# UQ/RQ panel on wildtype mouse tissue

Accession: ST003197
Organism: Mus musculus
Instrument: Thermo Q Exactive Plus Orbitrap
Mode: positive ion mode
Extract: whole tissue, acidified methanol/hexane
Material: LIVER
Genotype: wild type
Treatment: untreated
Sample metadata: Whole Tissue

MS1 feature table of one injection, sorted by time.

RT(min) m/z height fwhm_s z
4.49 794.667 3.6e4 6 -
4.49 678.589 3.1e4 9 1
4.49 638.573 3.0e4 8 -
4.49 827.606 2.5e4 8 -
4.49 696.624 2.3e4 3 -
4.49 616.463 2.1e4 7 -
4.50 680.612 5.5e4 10 1
4.50 881.657 3.7e4 12 -
4.50 789.627 2.3e4 2 -
4.51 822.613 5.8e4 5 -
4.51 730.544 5.6e4 5 1
4.51 750.508 5.5e4 6 -
4.51 908.697 5.2e4 16 -
4.51 865.697 5.1e4 8 -
4.51 861.607 4.8e4 4 1
4.51 803.593 4.5e4 4 -
4.51 694.627 4.1e4 6 -
4.51 821.551 4.1e4 6 -
4.51 645.452 4.0e4 6 -
4.51 886.721 3.9e4 5 -
4.51 722.641 3.7e4 3 -
4.51 965.716 3.5e4 5 -
4.51 678.601 3.2e4 8 1
4.51 874.637 2.4e4 6 -
4.51 726.584 2.4e4 7 -
4.51 751.661 2.3e4 9 -
4.51 985.740 2.3e4 4 1
4.51 748.551 2.2e4 6 -
4.51 754.659 2.1e4 3 -
4.51 996.788 2.1e4 6 -
4.51 630.467 2.0e4 3 -
4.51 890.784 1.9e4 4 -
4.51 704.608 1.8e4 6 -
4.52 714.476 5.4e4 4 -
4.52 916.675 5.3e4 6 -
4.52 841.686 4.9e4 13 1
4.52 927.705 4.7e4 9 -
4.52 924.757 4.7e4 9 -
4.52 817.620 4.7e4 5 -
4.52 712.582 4.4e4 6 -
4.52 717.543 4.3e4 6 -
4.52 629.568 4.3e4 6 -
4.52 839.677 4.2e4 16 1
4.52 776.548 3.5e4 4 -
4.52 696.641 3.3e4 6 -
4.52 901.683 3.3e4 6 -
4.52 878.746 3.3e4 14 -
4.52 631.572 3.3e4 10 -
4.52 825.658 3.2e4 4 -
4.52 854.577 3.2e4 6 -
4.52 671.455 3.1e4 6 -
4.52 793.529 3.0e4 6 -
4.52 693.466 2.9e4 5 -
4.52 737.528 2.8e4 4 -
4.52 633.507 2.8e4 8 -
4.52 768.662 2.6e4 4 -
4.52 619.431 2.4e4 5 -
4.52 683.541 2.4e4 6 -
4.52 902.658 2.1e4 4 -
4.52 675.486 2.0e4 5 -
4.53 798.672 5.8e4 2 -
4.53 857.663 5.6e4 6 1
4.53 942.709 5.4e4 7 1
4.53 899.748 5.1e4 4 -
4.53 604.605 5.0e4 4 -
4.53 655.472 4.8e4 7 -
4.53 914.742 4.7e4 4 -
4.53 876.794 4.6e4 6 -
4.53 799.653 4.6e4 6 -
4.53 872.749 4.6e4 6 -
4.53 631.492 4.5e4 6 -
4.53 931.678 4.4e4 54 1
4.53 619.529 4.2e4 4 1
4.53 669.537 4.2e4 3 -
4.53 711.561 4.2e4 5 -
4.53 699.579 4.1e4 5 -
4.53 778.553 4.1e4 4 -
4.53 928.724 3.9e4 4 -
4.53 953.743 3.8e4 5 -
4.53 652.452 3.7e4 3 -
4.53 795.550 3.7e4 4 -
4.53 624.412 3.6e4 5 -
4.53 957.701 3.6e4 5 -
4.53 863.645 3.6e4 5 -
4.53 849.601 3.5e4 4 -
4.53 968.740 3.5e4 4 1
4.53 802.600 3.4e4 6 -
4.53 630.618 3.4e4 10 -
4.53 727.588 3.3e4 3 -
4.53 801.646 3.2e4 7 -
4.53 683.525 3.1e4 20 -
4.53 971.749 3.0e4 4 1
4.53 664.608 3.0e4 9 1
4.53 779.539 3.0e4 6 -
4.53 819.586 2.9e4 3 -
4.53 742.610 2.9e4 3 -
4.53 775.572 2.9e4 14 -
4.53 975.733 2.7e4 5 -
4.53 826.679 2.7e4 7 -
4.53 854.734 2.7e4 6 -
4.53 721.481 2.6e4 4 -
4.53 650.609 2.3e4 8 1
4.53 666.518 2.3e4 4 -
4.53 875.640 2.2e4 9 -
4.53 683.435 2.2e4 3 -
4.53 674.488 2.2e4 7 -
4.53 976.749 2.0e4 10 -
4.54 655.486 4.7e4 6 -
4.54 777.546 4.0e4 6 -
4.54 710.630 3.3e4 4 -
4.54 741.622 3.3e4 4 -
4.54 775.579 3.3e4 4 -
4.54 818.608 3.2e4 6 -
4.54 900.786 3.2e4 4 -
4.54 632.487 2.9e4 3 -
4.54 675.497 2.6e4 12 -
4.54 848.762 2.6e4 3 -
4.54 985.728 2.1e4 4 -
4.54 682.488 2.0e4 7 -
4.54 698.580 2.0e4 6 -
4.54 709.652 1.8e4 5 -
4.54 639.403 1.8e4 5 -
4.55 728.608 5.3e4 4 1
4.55 866.706 5.2e4 12 -
4.55 852.719 5.0e4 7 1
4.55 720.533 4.9e4 5 -
4.55 708.636 4.4e4 10 -
4.55 844.662 4.3e4 3 1
4.55 905.653 4.0e4 5 -
4.55 752.681 3.8e4 6 -
4.55 946.747 2.7e4 6 -
4.55 638.656 2.6e4 5 -
4.55 666.625 2.6e4 3 -
4.55 791.542 2.6e4 7 -
4.55 967.719 2.5e4 7 -
4.55 621.423 2.3e4 4 -
4.55 671.574 2.1e4 9 -
4.55 645.566 2.0e4 5 -
4.55 904.672 1.9e4 4 -
4.57 764.657 3.8e4 8 -
4.57 722.656 2.9e4 9 -
4.57 605.547 2.7e4 9 -
4.57 670.545 2.5e4 6 -
4.57 740.628 2.2e4 7 -
4.57 679.604 2.1e4 4 -
4.57 737.654 1.9e4 4 -
4.58 622.579 1.9e4 7 -
4.59 732.535 3.6e4 2 -
4.59 706.638 3.4e4 4 1
4.59 821.684 2.5e4 6 -
4.59 724.512 2.3e4 6 -
4.59 878.765 1.9e4 5 -
4.61 812.615 2.8e4 3 -
4.61 652.617 1.9e4 4 -
4.61 826.689 1.9e4 6 -
4.62 662.600 4.5e4 4 -
4.62 798.695 4.1e4 11 -
4.62 822.716 3.7e4 7 -
4.62 794.714 2.1e4 3 -
4.62 650.624 2.0e4 6 -
4.62 848.741 1.8e4 5 -
4.63 629.479 2.5e4 5 -
4.64 629.465 2.6e4 5 -
4.64 626.596 2.4e4 5 -
4.64 774.579 2.2e4 4 -
4.64 672.527 2.1e4 15 -
4.64 899.464 2.0e4 9 -
4.65 733.558 5.9e4 3 -
4.65 631.476 4.9e4 4 -
4.65 621.974 4.5e4 2 1
4.65 857.673 3.4e4 12 -
4.65 641.510 2.9e4 2 -
4.65 743.631 2.8e4 4 -
4.65 658.509 2.6e4 37 -
4.65 747.550 2.1e4 5 -
4.66 916.730 5.4e4 7 -
4.66 644.590 4.5e4 6 1
4.66 778.690 4.3e4 10 1
4.66 720.655 3.4e4 4 -
4.66 642.513 2.9e4 9 -
4.66 858.664 2.4e4 4 -
4.66 688.606 2.3e4 6 -
4.66 701.550 2.0e4 3 -
4.66 721.643 1.9e4 6 -
4.66 660.490 1.8e4 4 -
4.66 671.586 1.8e4 4 -
4.67 618.567 5.5e4 4 -
4.67 629.569 4.3e4 6 -
4.67 914.738 4.1e4 14 -
4.67 941.712 4.1e4 6 -
4.67 621.442 3.5e4 6 -
4.67 641.357 3.5e4 60 -
4.67 669.435 2.6e4 7 -
4.67 804.694 2.0e4 5 1
4.68 844.524 4.5e4 4 -
4.68 717.402 3.6e4 2 -
4.68 835.568 3.1e4 6 -
4.68 627.460 3.0e4 5 -
4.68 651.547 2.5e4 6 -
4.68 632.632 2.2e4 6 -
4.68 902.724 2.2e4 6 -
4.68 952.732 1.9e4 17 -
4.68 950.715 1.8e4 4 -
4.69 934.715 5.9e4 10 -
4.69 766.533 5.9e4 7 1
4.69 676.612 5.4e4 6 1
4.69 872.723 5.3e4 6 1
4.69 721.503 4.6e4 4 -
4.69 814.667 3.2e4 4 -
4.69 778.551 3.1e4 8 1
4.69 951.703 2.9e4 11 -
4.69 949.694 2.9e4 21 -
4.69 794.570 2.8e4 6 -
4.69 932.678 2.5e4 7 -
4.69 926.708 2.4e4 5 -
4.69 930.694 2.0e4 3 -
4.69 948.740 2.0e4 6 -
4.69 900.462 1.9e4 10 -
4.70 775.560 5.2e4 7 1
4.70 854.559 4.6e4 9 -
4.70 688.429 3.9e4 3 -
4.70 663.153 3.9e4 4 -
4.70 791.543 3.5e4 6 -
4.70 708.768 3.4e4 4 -
4.70 757.552 3.4e4 10 -
4.70 773.582 3.3e4 4 -
4.70 980.805 3.1e4 4 -
4.70 649.435 2.7e4 7 -
4.70 890.666 2.5e4 4 -
4.70 863.638 2.4e4 13 -
4.70 810.375 2.2e4 2 -
4.70 662.447 2.1e4 4 -
4.70 811.351 2.1e4 4 -
4.70 795.563 1.9e4 9 -
4.70 967.712 1.9e4 12 -
4.70 694.489 1.9e4 4 -
4.71 834.683 5.9e4 2 1
4.71 766.377 5.6e4 3 1
4.71 796.376 5.5e4 3 -
4.71 788.499 4.7e4 6 1
4.71 663.755 4.7e4 2 -
4.71 753.954 4.3e4 2 -
4.71 820.513 4.1e4 17 -
4.71 790.534 3.3e4 6 -
4.71 702.620 3.0e4 5 -
4.71 821.542 2.4e4 7 -
4.71 748.541 2.2e4 4 1
4.71 842.665 2.2e4 2 -
4.71 765.379 2.2e4 2 -
4.71 845.527 1.9e4 12 1
4.72 905.660 4.6e4 12 -
4.72 813.695 4.4e4 9 -
4.72 794.688 4.1e4 4 -
4.72 887.698 3.6e4 15 -
4.72 796.546 2.8e4 8 -
4.72 740.502 2.7e4 10 -
4.72 862.610 2.7e4 4 -
4.72 799.551 2.1e4 6 -
4.72 903.649 2.0e4 11 -
4.72 948.717 1.9e4 4 -
4.73 861.622 5.4e4 6 -
4.73 819.589 4.7e4 7 -
4.73 898.757 4.7e4 50 -
4.73 866.690 3.8e4 20 -
4.73 734.660 3.8e4 6 1
4.73 828.684 2.3e4 8 -
4.74 916.707 2.8e4 8 -
4.75 634.452 4.6e4 310 1
4.75 671.466 4.0e4 51 -
4.75 645.444 3.4e4 19 -
4.75 673.486 3.3e4 6 1
4.75 629.473 3.2e4 5 -
4.75 605.520 3.2e4 4 -
4.75 771.568 2.8e4 4 -
4.75 621.431 2.8e4 6 -
4.75 600.562 2.6e4 3 -
4.75 675.502 2.4e4 7 1
4.75 944.712 2.3e4 5 -
4.75 888.744 2.2e4 12 -
4.75 859.690 2.2e4 7 -
4.75 853.716 2.0e4 6 -
4.75 797.664 1.9e4 4 -
4.75 760.207 1.8e4 2 1
4.75 655.480 1.8e4 2 -
4.76 841.694 3.9e4 61 -
4.76 658.605 3.7e4 6 1
4.76 944.734 2.3e4 14 -
4.76 899.484 2.2e4 4 -
4.76 946.764 2.1e4 10 -
4.76 677.482 2.0e4 11 -
4.76 727.611 1.9e4 6 -
4.77 925.718 4.0e4 6 1
4.77 928.737 2.3e4 6 -
4.77 745.554 2.3e4 12 -
4.77 954.737 2.0e4 7 -
4.78 812.695 3.7e4 5 -
4.78 945.739 2.5e4 6 -
4.78 705.509 2.1e4 9 -
4.78 855.704 2.1e4 7 1
4.78 764.691 2.0e4 4 -
4.78 801.597 1.9e4 10 -
4.78 878.778 1.8e4 6 -
4.78 660.499 1.8e4 26 -
4.79 617.513 4.4e4 3 -
4.79 644.499 3.9e4 17 2
4.79 631.573 3.6e4 6 -
4.79 748.684 3.6e4 6 1
4.79 608.504 3.5e4 4 1
4.79 633.488 3.4e4 6 -
4.79 899.723 3.0e4 12 -
4.79 747.572 2.6e4 5 -
4.79 722.660 2.5e4 6 -
4.79 659.519 2.3e4 12 -
4.79 969.741 1.9e4 17 -
4.79 609.593 1.8e4 11 -
4.80 642.592 5.8e4 4 -
4.80 624.605 4.3e4 10 1
4.80 748.672 4.1e4 5 1
4.80 623.991 3.9e4 3 2
4.80 616.584 3.6e4 11 -
4.80 843.711 3.2e4 6 -
4.80 839.673 2.7e4 6 -
4.80 636.997 2.2e4 3 -
4.80 623.497 2.2e4 4 -
4.80 965.713 2.0e4 6 -
4.80 955.747 1.9e4 3 1
4.80 773.554 1.9e4 4 -
4.80 743.633 1.8e4 4 -
4.80 699.604 1.8e4 5 -
4.81 669.611 3.4e4 6 -
4.81 806.696 2.5e4 10 -
4.82 666.641 3.6e4 8 1
4.82 703.543 2.6e4 8 -
4.82 653.467 1.8e4 5 -
4.82 688.522 1.7e4 5 -
4.83 604.615 4.2e4 4 -
4.83 714.504 3.5e4 14 -
4.83 848.744 3.1e4 6 -
4.83 619.536 2.3e4 4 -
4.83 762.508 2.2e4 3 -
4.83 716.540 2.0e4 20 -
4.83 712.489 1.9e4 4 -
4.83 601.536 1.8e4 9 -
4.84 628.496 3.3e4 307 -
4.84 651.552 3.0e4 4 -
4.84 713.478 2.1e4 4 -
4.84 643.596 2.0e4 3 -
4.84 794.710 2.0e4 4 -
4.84 932.688 1.9e4 14 -
4.84 775.570 1.9e4 8 -
4.84 763.521 1.8e4 14 -
4.84 789.525 1.8e4 7 -
4.84 672.518 1.7e4 3 -
4.85 785.581 5.8e4 89 -
4.85 704.642 5.4e4 4 1
4.85 629.481 3.1e4 10 -
4.85 640.628 2.9e4 4 -
4.85 672.624 2.8e4 6 -
4.85 842.693 2.6e4 13 -
4.85 854.554 2.5e4 6 -
4.85 900.468 2.1e4 22 -
4.85 730.539 1.8e4 4 -
4.86 730.660 2.3e4 3 1
4.87 751.512 2.1e4 4 -
4.88 733.557 2.4e4 38 -
4.88 635.455 1.9e4 40 -
4.90 835.578 1.9e4 3 -
4.92 607.529 3.9e4 5 -
4.93 927.719 3.4e4 11 -
4.93 686.637 3.0e4 5 1
4.95 726.454 3.1e4 15 -
4.95 636.631 3.0e4 5 -
4.95 924.765 2.6e4 4 -
4.95 718.660 2.3e4 6 1
4.95 665.569 1.8e4 6 -
4.95 840.685 1.8e4 14 -
4.97 626.463 5.0e4 3 1
4.97 887.698 3.0e4 9 -
4.97 601.529 2.1e4 6 -
4.98 620.438 5.9e4 292 -
4.98 927.708 3.7e4 13 -
4.98 757.567 3.2e4 8 -
4.98 929.667 2.6e4 4 -
4.98 679.478 2.5e4 14 -
4.98 906.654 2.4e4 7 -
4.98 928.731 2.4e4 11 -
4.98 926.703 2.3e4 4 -
4.98 872.750 2.3e4 5 -
4.98 801.599 2.2e4 15 -
4.98 677.483 2.0e4 9 -
4.98 774.575 2.0e4 8 -
5.00 831.572 2.2e4 18 -
5.00 654.644 2.1e4 13 1
5.01 775.579 2.4e4 17 -
5.01 601.518 2.2e4 5 -
5.01 688.529 2.0e4 10 -
5.01 899.461 1.8e4 7 -
5.02 642.604 2.8e4 4 1
5.03 621.543 4.3e4 5 -
5.03 831.560 2.5e4 9 -
